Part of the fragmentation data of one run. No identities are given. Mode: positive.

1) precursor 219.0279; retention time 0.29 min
219.026 <417> / 172.964 <59> / 105.111 <103> / 104.107 <999> / 76.039 <103>

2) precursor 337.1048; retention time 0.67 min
337.106 <999> / 314.858 <135> / 301.929 <111> / 291.002 <127> / 276.891 <90>
268.978 <115> / 265.090 <94> / 260.925 <111> / 241.965 <94> / 201.034 <86>

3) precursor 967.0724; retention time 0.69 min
923.019 <190> / 922.969 <118> / 922.006 <999> / 921.864 <85> / 836.509 <65>
789.980 <73> / 657.971 <61> / 595.875 <99> / 545.964 <61> / 444.933 <67>

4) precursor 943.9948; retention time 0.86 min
943.989 <999> / 922.025 <114> / 843.471 <105> / 840.173 <101> / 832.283 <105>
808.768 <101> / 716.732 <118> / 613.399 <123> / 606.414 <153> / 474.408 <131>

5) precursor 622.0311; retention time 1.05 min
622.034 <999> / 541.896 <37> / 539.999 <116> / 477.992 <36> / 476.074 <37>
393.974 <49> / 331.939 <35> / 288.932 <46> / 265.944 <56> / 246.920 <51>

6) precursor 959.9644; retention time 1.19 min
959.961 <999> / 957.969 <104> / 921.999 <162> / 739.678 <96> / 673.803 <104>
617.746 <87> / 538.812 <171> / 452.856 <92> / 408.136 <100> / 341.928 <83>

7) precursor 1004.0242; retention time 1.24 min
945.209 <111> / 944.992 <393> / 943.993 <999> / 942.585 <94> / 778.103 <80>
769.627 <84> / 656.859 <66> / 556.241 <94> / 242.098 <97> / 83.022 <94>

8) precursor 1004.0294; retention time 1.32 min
944.999 <176> / 943.991 <999> / 943.766 <172> / 922.013 <125> / 790.735 <102>
786.858 <98> / 773.964 <110> / 589.915 <106> / 525.032 <121> / 518.894 <125>

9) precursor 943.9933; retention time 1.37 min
943.997 <999> / 922.011 <82> / 817.852 <117> / 794.830 <82> / 768.235 <110>
723.250 <85> / 674.886 <103> / 649.904 <78> / 466.314 <117> / 439.936 <85>

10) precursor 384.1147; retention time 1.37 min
384.120 <548> / 252.072 <999> / 252.041 <119> / 235.070 <168> / 234.068 <153>
192.029 <127> / 188.054 <183> / 162.080 <373> / 148.056 <119> / 136.061 <198>

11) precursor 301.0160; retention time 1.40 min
301.020 <399> / 224.053 <134> / 223.071 <122> / 221.061 <999> / 207.023 <164>
204.036 <143> / 187.091 <143> / 186.089 <294> / 185.083 <487> / 174.988 <189>

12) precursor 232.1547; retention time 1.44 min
232.157 <999> / 176.971 <76> / 173.067 <100> / 164.982 <63> / 156.051 <66>
128.953 <106> / 126.029 <96> / 112.985 <83> / 86.095 <93> / 85.027 <256>

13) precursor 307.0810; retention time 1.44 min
292.953 <84> / 218.954 <81> / 209.971 <98> / 206.999 <95> / 152.057 <999>
137.062 <142> / 136.064 <639> / 135.030 <215> / 116.068 <81> / 97.026 <142>

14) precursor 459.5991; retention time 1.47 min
445.164 <70> / 444.099 <84> / 280.843 <82> / 271.129 <68> / 152.058 <999>
137.067 <86> / 137.030 <70> / 136.061 <657> / 112.050 <157> / 97.031 <239>

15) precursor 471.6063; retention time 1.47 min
462.094 <72> / 348.076 <116> / 330.057 <60> / 312.048 <65> / 265.990 <71>
153.060 <107> / 153.043 <97> / 152.057 <973> / 136.063 <999> / 97.030 <91>

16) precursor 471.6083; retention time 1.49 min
469.235 <66> / 364.928 <71> / 330.062 <133> / 283.996 <75> / 174.085 <79>
153.058 <120> / 153.041 <90> / 152.056 <999> / 136.063 <827> / 97.028 <124>

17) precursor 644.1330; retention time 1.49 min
644.134 <193> / 569.099 <65> / 524.018 <65> / 523.922 <63> / 386.775 <76>
330.063 <143> / 250.093 <84> / 153.062 <67> / 152.057 <999> / 136.063 <350>

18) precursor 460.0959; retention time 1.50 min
460.089 <156> / 348.069 <72> / 313.143 <92> / 296.034 <68> / 180.089 <127>
152.056 <999> / 136.061 <816> / 110.033 <64> / 97.027 <162> / 88.041 <66>

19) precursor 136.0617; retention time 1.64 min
136.063 <999> / 134.046 <105> / 124.029 <38> / 118.921 <61>

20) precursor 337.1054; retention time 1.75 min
337.110 <999> / 332.052 <98> / 328.136 <104> / 309.195 <86> / 307.997 <98>
171.115 <80> / 170.995 <104> / 139.051 <92> / 120.082 <98> / 109.064 <101>

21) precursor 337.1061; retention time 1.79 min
337.105 <999> / 317.223 <104> / 296.055 <121> / 282.031 <140> / 205.070 <108>
189.124 <137> / 172.116 <108> / 147.079 <121> / 144.990 <101> / 81.032 <127>

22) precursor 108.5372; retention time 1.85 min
98.512 <999> / 97.513 <86> / 96.009 <430> / 87.004 <282> / 86.506 <127>

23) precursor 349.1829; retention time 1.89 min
338.144 <720> / 329.184 <697> / 285.013 <720> / 210.919 <720> / 191.006 <999>
184.064 <697> / 169.138 <976> / 86.095 <814> / 84.079 <674> / 84.044 <697>

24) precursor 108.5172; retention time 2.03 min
105.017 <389> / 96.011 <493> / 95.999 <246> / 87.004 <999> / 86.009 <519>

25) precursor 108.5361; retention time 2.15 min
105.017 <653> / 99.004 <253> / 96.010 <999> / 87.030 <333> / 87.004 <466>

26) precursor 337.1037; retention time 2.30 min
337.104 <999> / 331.237 <105> / 289.160 <65> / 188.912 <62> / 179.101 <74>
153.022 <88> / 151.026 <57> / 140.074 <102> / 131.003 <68> / 120.078 <54>

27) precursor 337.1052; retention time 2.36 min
337.105 <999> / 323.031 <135> / 290.833 <48> / 259.055 <48> / 177.029 <29>
167.115 <53> / 110.072 <80>

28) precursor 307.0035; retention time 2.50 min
307.006 <999> / 292.976 <86> / 274.083 <81> / 268.050 <52> / 268.001 <54>
251.109 <59> / 206.060 <81> / 174.097 <63> / 159.978 <52> / 101.939 <56>

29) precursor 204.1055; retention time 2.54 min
204.108 <999> / 195.893 <54> / 187.081 <324> / 187.047 <57> / 158.100 <168>
157.986 <72> / 156.010 <57> / 131.976 <63> / 100.113 <246> / 86.992 <63>

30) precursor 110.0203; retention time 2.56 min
105.013 <307> / 99.947 <74> / 98.012 <193> / 96.009 <710> / 90.947 <136>
90.901 <125> / 88.002 <210> / 87.003 <999>

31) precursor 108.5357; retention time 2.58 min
95.997 <818> / 87.005 <484> / 86.007 <999> / 76.997 <500>

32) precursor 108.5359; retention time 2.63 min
96.013 <999> / 95.971 <197> / 87.004 <506>

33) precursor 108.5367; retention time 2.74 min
106.719 <87> / 99.015 <99> / 98.512 <999> / 97.516 <186> / 87.006 <87>

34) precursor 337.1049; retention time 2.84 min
337.108 <999> / 272.027 <107> / 227.908 <101> / 219.965 <124> / 218.012 <104>
203.941 <111> / 182.962 <94> / 180.985 <137> / 151.019 <111> / 109.099 <87>

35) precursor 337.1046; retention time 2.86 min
337.103 <999> / 303.998 <116> / 302.141 <103> / 248.035 <94> / 247.048 <85>
201.002 <91> / 189.968 <116> / 176.001 <91> / 171.962 <103> / 153.096 <85>

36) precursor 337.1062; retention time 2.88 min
337.103 <999> / 333.252 <102> / 331.783 <102> / 302.065 <148> / 280.082 <123>
247.045 <157> / 198.045 <135> / 193.083 <114> / 156.972 <135> / 149.015 <119>

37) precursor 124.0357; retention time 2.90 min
124.035 <999> / 120.957 <302> / 113.963 <697> / 106.027 <372> / 100.032 <813>

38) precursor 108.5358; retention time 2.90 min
105.526 <142> / 105.017 <142> / 98.512 <999> / 96.008 <208> / 89.507 <106>
87.005 <197>

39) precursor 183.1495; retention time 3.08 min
183.147 <958> / 177.978 <153> / 164.838 <127> / 160.974 <171> / 159.969 <634>
157.142 <451> / 156.137 <999> / 141.958 <444> / 127.021 <138> / 97.970 <164>

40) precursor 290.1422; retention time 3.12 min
290.145 <999> / 258.124 <146> / 238.992 <95> / 231.128 <108> / 187.152 <108>
180.975 <135> / 151.057 <102> / 135.077 <115> / 95.085 <105> / 93.071 <108>

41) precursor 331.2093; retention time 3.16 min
331.206 <999> / 329.194 <135> / 316.152 <95> / 261.996 <92> / 250.999 <97>
244.992 <130> / 226.976 <151> / 192.952 <86> / 149.061 <192> / 148.122 <203>

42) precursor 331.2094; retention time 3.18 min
331.210 <999> / 329.258 <103> / 329.192 <332> / 329.162 <72> / 306.072 <86>
273.976 <81> / 235.967 <84> / 219.989 <84> / 191.107 <62> / 149.060 <84>

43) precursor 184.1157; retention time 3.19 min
179.109 <176> / 161.976 <147> / 161.100 <508> / 161.041 <147> / 159.969 <999>
148.961 <151> / 141.959 <242> / 131.975 <246> / 113.964 <352> / 97.972 <143>

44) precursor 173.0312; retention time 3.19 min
158.064 <111> / 150.016 <999> / 149.937 <380> / 148.961 <95> / 147.031 <123>
131.955 <91> / 122.019 <194> / 115.034 <123> / 99.004 <103> / 90.903 <79>

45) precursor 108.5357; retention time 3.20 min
96.122 <254> / 96.008 <999> / 95.012 <523> / 86.006 <714> / 78.968 <428>

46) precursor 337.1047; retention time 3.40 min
337.107 <999> / 323.029 <103> / 320.672 <103> / 319.151 <75> / 282.215 <84>
259.180 <103> / 227.944 <98> / 213.007 <75> / 190.039 <120> / 151.008 <84>

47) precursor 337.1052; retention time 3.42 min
337.108 <999> / 335.145 <73> / 319.927 <84> / 312.070 <73> / 293.981 <68>
270.739 <68> / 247.078 <55> / 229.002 <105> / 205.061 <92> / 158.928 <52>

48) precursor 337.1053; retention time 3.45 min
337.105 <999> / 317.222 <104> / 313.253 <63> / 292.995 <67> / 285.004 <57>
267.973 <65> / 260.080 <69> / 255.031 <63> / 248.943 <55> / 84.957 <49>

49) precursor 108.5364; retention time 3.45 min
105.013 <270> / 96.007 <822> / 87.004 <999>

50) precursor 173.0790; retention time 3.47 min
173.079 <788> / 167.924 <131> / 157.065 <80> / 150.015 <999> / 149.938 <179>
146.992 <115> / 132.002 <183> / 131.070 <135> / 130.007 <80> / 90.902 <80>

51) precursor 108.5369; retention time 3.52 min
96.009 <951> / 90.944 <523> / 86.995 <999> / 86.006 <761>

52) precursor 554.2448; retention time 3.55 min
554.247 <999> / 537.233 <120> / 536.240 <335> / 524.244 <35> / 518.219 <103>
500.220 <65> / 426.036 <50> / 379.144 <36> / 315.073 <39> / 292.011 <45>

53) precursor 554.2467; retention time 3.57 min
554.250 <999> / 538.238 <61> / 537.238 <57> / 536.224 <163> / 532.275 <36>
519.226 <54> / 518.224 <117> / 501.825 <36> / 500.218 <106> / 383.950 <51>

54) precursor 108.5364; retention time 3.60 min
99.017 <81> / 98.513 <999> / 96.009 <232> / 87.002 <162>

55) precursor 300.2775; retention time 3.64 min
300.279 <999> / 295.982 <85> / 251.967 <68> / 231.997 <85> / 223.003 <68>
217.984 <120> / 155.037 <79> / 134.998 <71> / 127.015 <82> / 95.078 <82>

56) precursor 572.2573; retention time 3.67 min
570.223 <999> / 555.247 <202> / 554.252 <497> / 552.211 <556> / 536.223 <345>
534.205 <788> / 516.185 <331> / 480.281 <435> / 337.249 <260> / 223.998 <211>

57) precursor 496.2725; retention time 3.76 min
496.277 <999> / 479.271 <233> / 478.258 <642> / 460.261 <273> / 317.231 <312>
211.154 <238> / 184.089 <220> / 173.131 <290> / 145.106 <370> / 126.024 <638>

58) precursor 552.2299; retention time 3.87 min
552.230 <999> / 537.006 <127> / 527.491 <187> / 526.994 <132> / 423.071 <125>
417.294 <127> / 388.388 <99> / 351.968 <109> / 333.370 <130> / 115.960 <101>

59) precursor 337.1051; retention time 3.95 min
337.106 <999> / 309.044 <156> / 309.005 <234> / 303.711 <175> / 300.936 <161>
275.024 <156> / 271.005 <195> / 229.062 <175> / 208.920 <175> / 187.967 <190>

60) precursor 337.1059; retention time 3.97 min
337.102 <999> / 335.116 <85> / 327.997 <88> / 302.011 <88> / 270.127 <88>
265.011 <80> / 256.120 <110> / 227.103 <77> / 226.899 <80> / 156.971 <82>

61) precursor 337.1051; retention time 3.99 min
337.106 <999> / 335.225 <132> / 313.195 <73> / 300.136 <81> / 285.141 <79>
237.099 <79> / 203.044 <70> / 185.010 <132> / 178.931 <73> / 151.011 <70>

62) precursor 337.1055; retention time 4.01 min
337.104 <999> / 335.135 <173> / 331.214 <132> / 325.144 <98> / 323.214 <113>
242.037 <123> / 230.008 <107> / 189.165 <91> / 149.003 <98> / 116.982 <101>

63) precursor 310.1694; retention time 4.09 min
310.165 <578> / 289.018 <103> / 288.080 <107> / 283.982 <103> / 282.906 <103>
257.048 <153> / 198.041 <495> / 166.036 <124> / 138.022 <999> / 120.015 <198>

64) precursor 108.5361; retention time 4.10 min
104.020 <87> / 98.511 <999> / 97.516 <70> / 96.532 <87> / 90.900 <76>
87.005 <215>

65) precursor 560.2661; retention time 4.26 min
560.265 <999> / 557.260 <99> / 542.247 <78> / 524.244 <191> / 514.543 <63>
507.496 <65> / 505.085 <80> / 460.494 <65> / 242.009 <67> / 195.120 <92>

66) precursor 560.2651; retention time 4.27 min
560.264 <999> / 558.229 <138> / 536.542 <95> / 532.115 <133> / 525.188 <111>
524.243 <281> / 518.540 <122> / 293.950 <97> / 266.978 <97> / 201.168 <100>

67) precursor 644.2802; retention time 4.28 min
622.706 <122> / 588.106 <81> / 572.253 <161> / 556.252 <159> / 555.248 <305>
554.245 <999> / 518.222 <218> / 500.208 <111> / 459.167 <70> / 391.946 <70>

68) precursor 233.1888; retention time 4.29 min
233.187 <999> / 228.946 <97> / 217.159 <236> / 202.986 <90> / 193.025 <190>
190.987 <79> / 182.041 <100> / 179.977 <100> / 135.118 <86> / 133.097 <97>

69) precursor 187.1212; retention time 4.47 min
187.123 <999> / 183.086 <89> / 181.015 <105> / 174.077 <72> / 165.074 <80>
162.992 <103> / 147.012 <78> / 143.038 <72> / 125.961 <105> / 113.030 <76>

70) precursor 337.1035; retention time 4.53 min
337.105 <999> / 331.213 <96> / 311.154 <139> / 292.217 <119> / 292.016 <169>
272.016 <159> / 240.988 <89> / 203.978 <96> / 198.977 <116> / 171.063 <93>

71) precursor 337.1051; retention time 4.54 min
337.106 <999> / 331.222 <92> / 323.383 <98> / 313.971 <102> / 302.959 <164>
299.981 <108> / 263.081 <95> / 250.006 <108> / 220.986 <105> / 140.068 <105>

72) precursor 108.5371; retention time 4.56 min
105.700 <69> / 98.513 <999> / 97.507 <74> / 87.003 <78>

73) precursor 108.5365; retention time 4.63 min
106.963 <415> / 105.014 <460> / 96.006 <404> / 96.000 <270> / 95.014 <213>
94.015 <281> / 90.891 <370> / 87.004 <999> / 86.007 <393> / 78.003 <123>

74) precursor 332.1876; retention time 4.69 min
332.191 <999> / 294.112 <85> / 276.130 <109> / 230.120 <109> / 217.950 <133>
212.109 <226> / 160.984 <88> / 154.122 <173> / 153.095 <104> / 149.060 <191>

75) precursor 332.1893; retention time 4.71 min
332.188 <999> / 276.949 <89> / 276.122 <93> / 258.114 <103> / 236.297 <81>
230.116 <132> / 212.114 <187> / 169.067 <105> / 151.058 <86> / 132.009 <122>

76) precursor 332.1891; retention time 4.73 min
332.188 <999> / 312.918 <140> / 286.189 <182> / 259.117 <148> / 206.970 <129>
205.014 <137> / 195.085 <160> / 188.939 <156> / 171.088 <213> / 149.062 <167>

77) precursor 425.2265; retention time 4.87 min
425.225 <999> / 339.197 <347> / 320.956 <67> / 312.980 <76> / 300.954 <72>
293.070 <84> / 284.032 <72> / 262.952 <72> / 176.014 <74> / 162.021 <72>

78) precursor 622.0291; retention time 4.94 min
622.028 <999> / 569.008 <40> / 543.291 <55> / 540.006 <54> / 481.980 <36>
477.991 <63> / 365.983 <47> / 289.947 <44> / 245.937 <92> / 243.945 <37>

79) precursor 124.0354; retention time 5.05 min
124.036 <999> / 113.966 <418> / 106.074 <854> / 99.951 <454> / 78.030 <218>

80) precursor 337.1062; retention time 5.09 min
337.105 <999> / 319.060 <99> / 268.993 <88> / 263.013 <76> / 262.900 <82>
221.153 <76> / 208.967 <116> / 207.900 <76> / 191.971 <99> / 131.000 <74>

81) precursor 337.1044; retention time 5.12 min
337.106 <999> / 335.223 <112> / 313.161 <96> / 289.905 <96> / 283.921 <96>
283.099 <115> / 252.909 <86> / 248.991 <125> / 200.965 <106> / 142.017 <99>

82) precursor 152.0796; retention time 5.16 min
150.077 <999> / 146.029 <226> / 141.068 <773> / 138.068 <392> / 128.020 <297>
123.021 <297> / 119.011 <345> / 114.040 <333> / 113.019 <274> / 88.947 <262>

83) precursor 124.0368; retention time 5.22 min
124.039 <387> / 106.028 <612> / 95.058 <838> / 83.060 <999>

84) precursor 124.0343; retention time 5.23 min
124.037 <999> / 104.990 <469>

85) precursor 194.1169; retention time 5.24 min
194.120 <999> / 182.068 <215> / 172.052 <215> / 164.997 <166> / 146.995 <125>
135.048 <197> / 134.925 <134> / 120.970 <90> / 119.996 <148> / 99.021 <107>

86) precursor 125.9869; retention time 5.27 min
108.045 <69> / 104.023 <127> / 102.974 <92> / 100.989 <85> / 84.960 <999>

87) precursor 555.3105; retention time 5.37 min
555.309 <999> / 406.871 <73> / 392.924 <79> / 378.041 <111> / 336.126 <75>
327.923 <90> / 277.971 <86> / 262.291 <71> / 192.990 <77> / 164.040 <126>

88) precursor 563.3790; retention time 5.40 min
563.372 <999> / 528.521 <96> / 521.500 <89> / 512.313 <86> / 507.964 <102>
495.181 <105> / 464.890 <96> / 444.050 <89> / 246.045 <89> / 240.954 <89>

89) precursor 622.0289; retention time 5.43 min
622.027 <999> / 540.010 <114> / 539.967 <36> / 478.984 <41> / 475.998 <60>
389.969 <42> / 334.983 <39> / 265.942 <40> / 245.936 <40> / 204.808 <39>

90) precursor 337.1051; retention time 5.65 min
337.103 <999> / 333.114 <119> / 325.016 <135> / 313.205 <143> / 300.015 <111>
266.026 <127> / 263.031 <147> / 199.011 <102> / 142.990 <115> / 105.034 <106>

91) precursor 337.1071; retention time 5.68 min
333.018 <999> / 329.191 <888> / 321.215 <694> / 308.953 <749> / 296.012 <833>
246.976 <722> / 202.170 <805> / 151.105 <666> / 147.025 <666> / 135.001 <777>

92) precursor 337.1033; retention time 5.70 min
337.104 <999> / 309.036 <118> / 297.923 <129> / 285.057 <162> / 280.941 <110>
257.971 <99> / 231.020 <99> / 186.960 <125> / 133.066 <162> / 89.063 <143>

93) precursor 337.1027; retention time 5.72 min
337.107 <999> / 335.225 <126> / 301.124 <155> / 285.970 <119> / 281.934 <115>
270.125 <97> / 262.111 <133> / 261.022 <94> / 229.015 <126> / 109.096 <108>

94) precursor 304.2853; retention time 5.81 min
304.289 <999> / 302.261 <62> / 281.028 <70> / 228.206 <107> / 220.855 <65>
219.973 <82> / 153.090 <65> / 122.083 <132> / 113.062 <87> / 95.081 <65>

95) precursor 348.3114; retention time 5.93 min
348.309 <999> / 305.968 <107> / 300.970 <132> / 274.964 <71> / 257.254 <104>
256.265 <142> / 247.008 <89> / 174.956 <81> / 164.955 <81> / 113.065 <86>

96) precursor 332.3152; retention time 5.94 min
332.319 <999> / 307.848 <142> / 279.228 <124> / 270.284 <197> / 267.971 <147>
266.161 <128> / 254.144 <133> / 148.896 <156> / 136.939 <160> / 88.073 <128>

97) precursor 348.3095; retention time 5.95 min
348.310 <999> / 346.206 <104> / 336.077 <117> / 330.114 <117> / 297.979 <137>
286.921 <104> / 281.138 <108> / 257.264 <166> / 256.271 <200> / 253.044 <121>

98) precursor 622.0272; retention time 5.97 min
622.031 <999> / 563.222 <58> / 558.027 <49> / 540.001 <114> / 512.975 <58>
415.015 <55> / 393.973 <58> / 352.896 <49> / 332.844 <45> / 289.947 <46>

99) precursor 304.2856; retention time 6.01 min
304.288 <999> / 302.270 <810> / 302.239 <100> / 262.931 <114> / 259.015 <131>
256.266 <407> / 199.097 <90> / 192.986 <103> / 116.069 <282> / 103.061 <107>

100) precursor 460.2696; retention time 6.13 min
460.269 <421> / 417.219 <57> / 416.215 <146> / 415.216 <690> / 281.139 <153>
147.067 <47> / 135.082 <250> / 133.066 <54> / 119.086 <999> / 85.026 <42>

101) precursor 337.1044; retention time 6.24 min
337.103 <999> / 335.218 <154> / 319.114 <140> / 303.894 <158> / 264.902 <131>
257.010 <136> / 248.050 <131> / 248.009 <108> / 242.029 <149> / 231.059 <140>

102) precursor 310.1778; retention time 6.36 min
310.180 <999> / 299.016 <102> / 284.957 <83> / 279.093 <70> / 277.954 <86>
273.942 <86> / 188.034 <91> / 133.983 <75> / 121.102 <75> / 99.989 <105>

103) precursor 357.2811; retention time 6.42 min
357.283 <999> / 355.124 <105> / 339.264 <102> / 301.221 <107> / 290.134 <125>
275.207 <164> / 247.169 <184> / 243.211 <145> / 189.168 <115> / 121.104 <192>

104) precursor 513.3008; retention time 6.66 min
513.300 <999> / 476.318 <76> / 458.229 <116> / 457.235 <452> / 447.184 <41>
311.256 <104> / 184.075 <59> / 146.981 <36> / 104.106 <466> / 86.098 <89>

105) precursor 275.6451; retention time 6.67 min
274.023 <398> / 256.006 <569> / 240.098 <999> / 221.156 <430> / 221.123 <559>
217.159 <376> / 215.049 <365> / 181.028 <462> / 151.071 <419> / 131.001 <344>

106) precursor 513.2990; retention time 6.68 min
513.297 <999> / 476.319 <114> / 476.294 <130> / 458.232 <101> / 457.231 <918>
365.657 <75> / 311.258 <336> / 146.985 <151> / 104.107 <691> / 86.095 <112>

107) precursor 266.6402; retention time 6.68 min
240.074 <197> / 228.980 <263> / 216.979 <443> / 196.954 <191> / 184.076 <999>
162.948 <251> / 136.929 <419> / 125.004 <281> / 112.990 <251> / 104.101 <227>

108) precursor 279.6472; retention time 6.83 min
266.974 <290> / 247.234 <354> / 246.975 <419> / 240.102 <918> / 240.062 <411>
213.963 <322> / 210.969 <274> / 184.072 <999> / 149.025 <298> / 124.999 <282>

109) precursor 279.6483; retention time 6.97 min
240.101 <248> / 228.981 <231> / 216.978 <370> / 184.076 <999> / 158.039 <207>
136.929 <292> / 105.110 <256> / 104.103 <418> / 86.096 <313> / 81.069 <207>

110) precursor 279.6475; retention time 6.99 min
240.102 <489> / 216.972 <387> / 210.964 <445> / 198.971 <663> / 184.074 <627>
171.968 <328> / 166.062 <321> / 162.943 <350> / 112.992 <620> / 104.109 <999>

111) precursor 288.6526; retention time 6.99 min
274.045 <369> / 242.021 <357> / 240.103 <999> / 220.064 <428> / 184.072 <820>
172.954 <701> / 167.029 <571> / 112.987 <357> / 95.084 <678> / 79.055 <380>

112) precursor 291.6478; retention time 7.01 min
283.147 <417> / 252.102 <384> / 184.073 <999> / 167.044 <461> / 166.985 <439>
150.019 <362> / 136.931 <461> / 133.178 <362> / 131.006 <351> / 109.107 <362>

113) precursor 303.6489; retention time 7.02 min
296.056 <701> / 289.153 <680> / 285.092 <786> / 282.925 <617> / 269.076 <723>
212.241 <999> / 210.965 <680> / 198.969 <617> / 184.073 <914> / 136.932 <680>

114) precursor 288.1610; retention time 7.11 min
286.314 <439> / 286.168 <431> / 277.347 <325> / 277.162 <969> / 268.140 <394>
240.104 <999> / 228.980 <659> / 198.965 <318> / 184.077 <764> / 107.076 <318>

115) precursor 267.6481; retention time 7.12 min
240.104 <989> / 228.976 <192> / 221.940 <182> / 198.964 <167> / 185.081 <167>
184.073 <999> / 181.022 <231> / 150.029 <177> / 88.038 <300> / 86.095 <226>

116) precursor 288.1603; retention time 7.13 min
286.165 <844> / 269.118 <350> / 240.098 <360> / 231.974 <350> / 228.981 <577>
190.962 <999> / 184.074 <731> / 154.944 <824> / 136.937 <649> / 118.919 <669>

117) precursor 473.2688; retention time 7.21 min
473.276 <607> / 451.756 <225> / 434.248 <250> / 433.227 <999> / 433.181 <132>
348.677 <121> / 313.272 <291> / 210.969 <194> / 145.996 <166> / 98.064 <139>

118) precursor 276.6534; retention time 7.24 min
268.146 <430> / 267.800 <354> / 253.972 <354> / 228.979 <430> / 221.112 <999>
198.967 <569> / 182.960 <430> / 154.018 <379> / 139.029 <379> / 105.111 <341>

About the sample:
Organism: Mus musculus
Instrument: maXis
Material: fetal intestine
Title: CalTech murine model autism study
